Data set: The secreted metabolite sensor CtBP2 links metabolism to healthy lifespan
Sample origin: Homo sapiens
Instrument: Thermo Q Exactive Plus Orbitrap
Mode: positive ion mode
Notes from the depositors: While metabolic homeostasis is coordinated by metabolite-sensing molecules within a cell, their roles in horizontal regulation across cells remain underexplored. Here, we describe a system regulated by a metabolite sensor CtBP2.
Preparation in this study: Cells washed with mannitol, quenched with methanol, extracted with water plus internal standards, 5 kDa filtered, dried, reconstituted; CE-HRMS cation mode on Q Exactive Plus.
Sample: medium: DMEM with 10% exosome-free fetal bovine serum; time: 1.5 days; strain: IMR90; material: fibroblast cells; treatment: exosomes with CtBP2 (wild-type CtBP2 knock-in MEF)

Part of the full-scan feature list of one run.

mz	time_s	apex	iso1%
304.113	1120	1.5e4	-
132.958	1121	2.4e4	-
170.980	1121	1.4e4	-
180.979	1121	1.3e4	-
177.050	1122	5.5e4	6
141.091	1122	1.6e4	16
353.116	1122	5.5e4	17
73.065	1123	4.9e4	-
129.054	1125	1.5e4	-
69.113	1127	5.2e4	-
178.071	1127	1.4e4	-
69.112	1127	1.2e4	-
387.146	1129	7.2e4	13
165.076	1129	6.9e4	6
61.028	1129	3.9e4	-
129.054	1129	2.1e4	-
283.011	1129	2.0e4	-
74.096	1130	5.2e4	-
141.091	1130	1.5e4	-
340.080	1131	4.3e4	-
132.958	1133	2.8e4	-
136.953	1133	1.8e4	-
141.091	1133	1.4e4	-
263.087	1133	3.5e4	11
526.137	1134	1.2e4	-
322.066	1135	1.5e4	12
291.082	1135	4.7e4	-
665.128	1135	2.2e4	-
118.086	1137	1.3e5	-
339.103	1137	4.3e4	16
304.066	1137	1.8e4	-
269.050	1137	1.8e4	-
322.969	1137	1.6e4	-
152.055	1138	1.3e5	6
157.011	1138	7.0e4	5
660.173	1138	6.1e4	27
344.058	1138	5.3e4	13
291.032	1138	1.4e4	-
172.984	1138	1.2e4	-
360.032	1138	2.2e4	-
99.008	1138	1.5e4	-
453.146	1138	1.5e4	25
234.953	1139	3.1e4	-
643.146	1139	3.0e4	-
255.512	1139	1.3e4	-
176.055	1141	8.8e4	7
622.040	1141	1.3e4	-
264.071	1143	4.4e4	9
134.045	1143	1.4e4	-
233.076	1143	6.1e4	9
305.097	1143	3.0e4	11
157.086	1145	1.3e4	-
84.044	1146	9.6e4	-
141.091	1147	1.6e4	-
359.016	1147	1.2e4	-
118.086	1148	1.4e5	-
168.005	1148	3.3e4	-
193.034	1149	3.4e4	9
410.116	1149	3.1e4	18
797.243	1149	2.4e4	32
131.047	1149	1.6e4	-
147.076	1149	4.4e4	6
175.107	1149	1.2e4	-
260.089	1149	1.2e4	-
312.128	1150	1.1e5	11
247.985	1150	2.8e4	-
114.066	1150	2.4e4	-
229.974	1150	2.3e4	-
262.000	1150	1.2e4	-
152.032	1150	1.0e5	5
210.061	1150	2.1e4	-
261.096	1150	1.5e4	-
259.086	1150	1.2e4	-
813.217	1151	3.4e4	39
175.023	1151	2.7e4	-
297.048	1151	2.0e4	20
259.087	1151	1.3e4	-
205.068	1153	4.6e4	8
334.110	1153	3.9e4	7
132.958	1155	2.3e4	-
141.091	1155	1.3e4	12
387.146	1157	7.3e4	14
200.113	1157	4.8e4	8
221.042	1157	2.7e4	-
129.054	1157	1.5e4	-
118.086	1158	1.3e5	-
69.113	1159	5.2e4	-
659.984	1159	3.8e4	-
165.076	1159	3.0e4	-
137.029	1159	2.0e4	-
170.980	1159	1.5e4	-
163.060	1159	1.4e4	-
385.131	1159	1.2e4	-
169.086	1162	1.2e4	-
141.091	1162	1.5e4	-
292.102	1163	2.3e4	-
129.054	1163	1.2e4	-
113.060	1164	1.4e4	-
172.006	1165	6.3e4	-
166.986	1165	2.6e4	-
153.007	1165	1.5e4	-
138.991	1165	1.3e4	-
132.958	1166	2.7e4	-
243.050	1168	2.4e4	-
118.086	1169	1.3e5	-
211.023	1169	1.1e5	9
229.034	1169	4.2e4	10
174.022	1170	1.8e4	-
129.054	1170	1.2e4	-
168.979	1171	8.9e4	2
164.984	1171	5.1e4	-
132.958	1171	4.2e4	-
136.953	1171	3.7e4	-
180.979	1171	2.0e4	-
118.942	1171	1.9e4	-
122.974	1171	1.8e4	-
283.011	1171	1.8e4	-
164.948	1171	1.8e4	-
104.963	1171	1.8e4	-
90.948	1171	1.7e4	-
182.995	1171	1.7e4	-
196.974	1171	1.6e4	-
182.958	1171	1.5e4	-
148.973	1171	1.5e4	-
162.969	1171	1.3e4	-
189.033	1172	1.6e4	-
129.054	1174	1.3e4	-
87.080	1176	3.4e4	-
137.029	1178	1.5e4	-
141.091	1178	1.5e4	-
65.060	1179	1.2e5	-
249.155	1179	1.3e4	-
113.060	1180	1.2e4	-
69.113	1182	4.9e4	-
132.958	1182	3.7e4	-
165.076	1182	2.6e4	-
129.054	1182	1.3e4	-
113.060	1182	1.2e4	-
69.113	1184	5.1e4	-
157.086	1184	1.4e4	12
165.076	1185	2.2e4	-
129.018	1186	3.4e4	-
129.018	1188	1.2e5	-
139.002	1188	6.5e4	-
165.076	1188	2.5e4	-
397.095	1188	2.4e4	15
141.091	1191	1.5e4	-
423.017	1193	3.2e4	14
408.046	1193	2.3e4	-
111.008	1194	3.8e4	9
165.039	1194	1.4e4	-
402.087	1194	6.1e4	13
87.080	1194	3.8e4	-
222.061	1194	1.8e4	17
240.071	1194	1.7e4	13
118.086	1196	1.4e5	-
215.016	1196	9.4e4	-
230.990	1196	5.9e4	-
438.980	1196	2.5e4	16
158.016	1196	1.5e4	19
219.994	1196	1.4e4	-
292.959	1196	3.4e4	-
278.979	1196	2.3e4	9
169.086	1197	1.2e4	-
556.092	1198	1.6e4	20
157.086	1199	1.2e4	-
364.064	1199	6.2e4	13
164.984	1201	5.1e4	-
141.091	1202	1.4e4	-
129.018	1202	7.0e4	-
113.060	1202	1.2e4	-
74.096	1203	5.6e4	-
132.958	1204	2.6e4	-
61.028	1206	4.5e4	-
113.060	1206	1.3e4	-
141.091	1206	1.5e4	15
65.060	1207	1.2e5	-
132.958	1212	2.7e4	-
113.060	1213	1.2e4	-
118.086	1214	1.2e5	-
141.091	1216	1.5e4	-
326.107	1217	4.7e4	13
129.054	1217	1.2e4	-
113.060	1217	1.2e4	-
118.086	1218	1.3e5	-
132.958	1218	3.7e4	-
165.076	1220	2.4e4	-
387.146	1220	1.4e4	-
129.054	1220	1.2e4	-
141.091	1221	1.5e4	-
69.113	1225	4.7e4	-
117.018	1225	2.3e4	-
101.023	1226	1.8e4	-
205.068	1226	1.4e4	-
87.080	1227	3.4e4	-
132.958	1227	2.0e4	-
251.076	1229	3.4e4	-
286.113	1230	1.3e4	-
141.091	1231	1.4e4	-
113.060	1231	1.3e4	-
87.080	1233	3.6e4	-
141.091	1233	1.6e4	-
249.155	1234	1.6e4	17
129.054	1234	1.2e4	-
659.984	1235	2.9e4	16
141.091	1236	1.5e4	-
194.032	1239	3.9e4	-
249.155	1239	1.6e4	-
87.080	1240	3.5e4	-
132.958	1240	2.7e4	-
118.086	1241	1.2e5	-
212.037	1243	1.8e4	-
113.060	1244	1.2e4	-
141.091	1245	1.5e4	-
234.025	1246	2.0e4	-
297.988	1246	1.8e4	-
141.091	1246	1.4e4	-
213.040	1247	2.5e4	7
634.114	1247	4.3e4	15
212.038	1248	2.2e4	-
118.086	1248	1.3e5	-
394.122	1248	2.3e4	-
212.048	1248	1.4e4	-
69.113	1252	4.5e4	-
141.091	1252	1.6e4	-
169.086	1253	1.2e4	-
118.086	1254	1.3e5	-
65.060	1255	1.2e5	-
69.113	1257	5.0e4	-
69.112	1257	1.4e4	-
132.958	1257	2.2e4	-
69.113	1259	5.4e4	-
113.060	1260	1.2e4	-
118.086	1261	1.2e5	-
141.091	1261	1.6e4	-
141.091	1263	1.5e4	-
118.086	1264	1.2e5	-
164.984	1265	3.4e4	-
113.060	1266	1.3e4	-
141.091	1267	1.7e4	-
65.060	1269	1.2e5	-
132.958	1269	2.3e4	-
118.086	1270	1.3e5	-
69.113	1270	5.6e4	-
141.091	1270	1.6e4	-
65.060	1271	1.2e5	-
118.086	1272	1.2e5	-
132.958	1273	2.4e4	-
168.979	1276	8.2e4	-
387.146	1276	6.7e4	10
164.984	1276	6.5e4	-
165.076	1276	5.0e4	8
283.011	1276	4.9e4	-
132.958	1276	3.3e4	-
170.980	1276	2.2e4	-
129.054	1276	2.0e4	-
152.969	1276	1.7e4	-
178.963	1276	1.3e4	-
113.060	1276	1.2e4	7
162.969	1276	1.2e4	-
69.113	1277	5.3e4	-
113.059	1281	1.3e4	-
69.113	1282	5.6e4	-
65.060	1283	1.3e5	-
169.086	1283	1.2e4	-
132.958	1284	2.4e4	-
167.013	1286	3.5e4	-
113.060	1286	1.2e4	-
69.113	1287	5.7e4	-
69.112	1288	1.5e4	-
118.086	1289	1.3e5	-
141.091	1290	1.4e4	-
164.948	1290	1.2e4	-
69.113	1292	5.6e4	-
69.113	1295	5.6e4	-
113.060	1295	1.2e4	6
141.091	1296	1.7e4	-
118.086	1298	1.3e5	-
129.054	1299	1.3e4	-
165.076	1299	3.7e4	-
387.146	1300	6.0e4	15
170.980	1300	1.8e4	-
283.011	1300	1.7e4	-
147.065	1300	1.5e4	-
113.060	1301	1.3e4	-
141.091	1303	1.7e4	-
113.060	1303	1.3e4	-
129.054	1304	1.2e4	-
118.086	1306	1.3e5	-
132.958	1308	2.5e4	-
118.086	1309	1.2e5	-
69.113	1309	5.6e4	-
167.013	1310	3.3e4	-
345.105	1310	5.0e4	13
129.054	1312	1.3e4	-
69.113	1313	5.6e4	-
113.059	1313	1.2e4	12
169.086	1313	1.2e4	-
118.086	1314	1.3e5	-
132.958	1318	2.5e4	-
